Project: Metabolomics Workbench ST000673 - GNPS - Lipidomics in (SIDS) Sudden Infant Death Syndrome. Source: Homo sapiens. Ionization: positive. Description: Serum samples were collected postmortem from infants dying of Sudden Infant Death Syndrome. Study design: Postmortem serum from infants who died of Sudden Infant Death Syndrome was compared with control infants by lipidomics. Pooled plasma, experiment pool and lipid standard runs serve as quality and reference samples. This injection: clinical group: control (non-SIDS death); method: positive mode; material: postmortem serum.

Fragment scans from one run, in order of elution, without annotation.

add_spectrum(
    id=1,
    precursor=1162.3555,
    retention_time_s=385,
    mz=[1162.349,809.590,808.582,807.574,806.566,784.581,783.572,782.567,781.554,780.544,760.577,759.571,758.569,184.073],
    y=[4,3,54,2,3,3,5,8,2,2,3,14,100,9]
)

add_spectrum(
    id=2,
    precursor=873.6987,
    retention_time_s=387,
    mz=[873.704,786.592,758.571,184.073],
    y=[11,7,100,12]
)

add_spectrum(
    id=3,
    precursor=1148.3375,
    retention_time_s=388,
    mz=[1148.340,781.551,780.553,759.571,758.570,721.483,597.486,184.073],
    y=[35,7,100,6,74,7,5,6]
)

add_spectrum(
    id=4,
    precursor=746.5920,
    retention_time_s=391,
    mz=[605.533,584.562,566.551,548.542,318.302,300.289,282.279,264.269,184.073],
    y=[5,97,47,6,2,4,4,3,100]
)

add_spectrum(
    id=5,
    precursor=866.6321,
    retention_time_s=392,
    mz=[808.583,783.581,681.582,184.073],
    y=[100,3,18,12]
)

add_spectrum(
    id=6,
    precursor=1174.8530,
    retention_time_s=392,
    mz=[1174.855,808.581,807.572,806.567,785.590,784.581,783.575,782.568,781.555,780.549,759.569,758.569,747.490,184.073],
    y=[62,10,41,76,33,100,5,12,15,36,16,34,6,13]
)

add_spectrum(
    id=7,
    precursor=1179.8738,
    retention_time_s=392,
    mz=[1179.874,809.595,808.570,791.581,790.587,786.605,785.584,784.584,783.572,782.578,782.547,759.573,758.569,184.074],
    y=[8,7,6,3,4,4,29,100,16,20,8,21,59,11]
)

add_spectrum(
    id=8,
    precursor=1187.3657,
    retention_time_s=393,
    mz=[1187.360,809.598,808.580,807.570,806.562,785.590,784.585,783.555,782.574,780.551,759.569,758.565,747.497,184.072],
    y=[46,4,11,18,100,12,63,4,5,3,5,12,6,8]
)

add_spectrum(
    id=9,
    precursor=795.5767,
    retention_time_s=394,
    mz=[795.582,788.598,786.586,785.587,784.584,783.574,782.572,747.492,654.546,623.500,601.509,184.073],
    y=[42,2,4,13,100,3,3,14,2,13,2,23]
)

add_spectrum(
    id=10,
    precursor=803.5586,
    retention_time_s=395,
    mz=[803.559,784.592,782.553,758.571,675.430,664.278,663.440,601.523,528.340,504.347,502.326,478.324,185.076,184.074],
    y=[100,7,2,4,2,2,2,3,3,4,5,2,2,13]
)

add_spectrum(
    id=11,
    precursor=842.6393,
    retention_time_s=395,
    mz=[842.636,784.584,657.577,184.073],
    y=[20,100,3,12]
)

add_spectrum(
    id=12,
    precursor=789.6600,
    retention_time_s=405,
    mz=[784.585,772.597,772.573,771.637,768.584,734.572,731.605,730.486,606.490,604.538,437.312,186.077,185.076,184.073],
    y=[6,6,6,13,7,5,58,74,14,17,16,6,7,100]
)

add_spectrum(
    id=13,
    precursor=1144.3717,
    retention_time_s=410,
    mz=[794.591,768.591,762.583,761.591,760.587,744.590,734.572,184.073],
    y=[5,10,4,15,100,3,44,7]
)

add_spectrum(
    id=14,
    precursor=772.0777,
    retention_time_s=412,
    mz=[772.073,762.589,761.585,760.582,724.494,723.492,600.507,599.499,578.518,577.517,504.342,185.076,184.073,146.982],
    y=[21,7,98,100,13,14,9,12,3,4,3,6,87,3]
)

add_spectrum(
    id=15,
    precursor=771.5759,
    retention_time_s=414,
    mz=[761.585,760.585,723.492,599.502,185.076,184.073],
    y=[5,49,7,5,15,100]
)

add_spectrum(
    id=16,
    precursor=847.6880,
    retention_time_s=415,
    mz=[847.688,789.615,760.586,184.073],
    y=[10,3,100,13]
)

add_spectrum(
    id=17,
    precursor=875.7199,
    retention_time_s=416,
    mz=[875.720,788.610,787.601,760.586,184.073],
    y=[10,20,4,100,14]
)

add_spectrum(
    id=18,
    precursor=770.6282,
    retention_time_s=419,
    mz=[629.541,628.539,627.535,343.311,342.310,341.304,184.073],
    y=[100,15,10,3,6,3,26]
)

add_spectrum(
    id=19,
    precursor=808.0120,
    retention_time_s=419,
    mz=[788.608,787.603,786.601,749.500,625.518,185.076,184.073],
    y=[47,100,69,4,3,3,34]
)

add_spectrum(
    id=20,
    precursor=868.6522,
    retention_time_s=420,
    mz=[868.651,810.598,184.073],
    y=[18,100,11]
)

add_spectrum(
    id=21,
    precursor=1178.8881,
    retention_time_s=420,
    mz=[1178.880,811.607,810.598,808.577,788.621,787.606,786.596,784.576,761.588,760.584,184.074],
    y=[7,13,23,3,2,17,100,3,10,24,12]
)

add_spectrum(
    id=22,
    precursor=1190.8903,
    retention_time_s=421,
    mz=[1190.885,811.600,810.601,809.586,808.579,788.616,787.604,786.600,762.587,760.592,750.514,749.500,625.516,184.073],
    y=[46,5,30,40,83,2,34,100,2,2,4,5,4,10]
)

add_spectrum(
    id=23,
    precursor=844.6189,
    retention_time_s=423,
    mz=[786.602,659.596,184.074],
    y=[100,5,13]
)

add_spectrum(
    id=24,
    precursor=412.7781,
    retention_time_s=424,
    mz=[323.239,323.221,321.207,319.195,317.180,163.013,124.994,97.962,86.099],
    y=[3,11,13,100,8,9,7,2,5]
)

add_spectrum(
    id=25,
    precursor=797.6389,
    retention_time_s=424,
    mz=[789.620,787.605,786.600,750.507,749.508,656.557,625.514,603.532,185.076,184.073],
    y=[2,15,100,2,15,5,8,3,6,49]
)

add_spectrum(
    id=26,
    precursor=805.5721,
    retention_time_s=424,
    mz=[805.571,787.595,786.600,765.476,718.570,665.455,664.266,663.935,663.437,622.527,603.531,506.360,502.331,184.074],
    y=[100,2,6,3,7,1,2,1,5,1,4,9,14,7]
)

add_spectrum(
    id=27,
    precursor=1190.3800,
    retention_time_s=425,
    mz=[1190.379,809.588,808.581,787.600,786.598,749.514,625.520,184.073],
    y=[36,8,100,7,74,8,3,7]
)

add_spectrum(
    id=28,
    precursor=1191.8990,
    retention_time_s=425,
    mz=[1191.886,812.609,811.603,810.596,809.584,808.579,788.605,787.601,786.599,750.510,184.073],
    y=[32,6,29,50,29,23,12,64,100,3,10]
)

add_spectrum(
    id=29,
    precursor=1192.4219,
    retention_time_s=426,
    mz=[813.598,812.609,811.603,810.596,809.581,808.587,789.606,788.644,788.602,787.604,786.602,760.587,623.495,184.074],
    y=[3,26,31,40,18,7,3,2,19,66,100,3,3,9]
)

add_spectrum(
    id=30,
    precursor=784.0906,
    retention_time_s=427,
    mz=[780.546,185.076,184.073],
    y=[3,4,100]
)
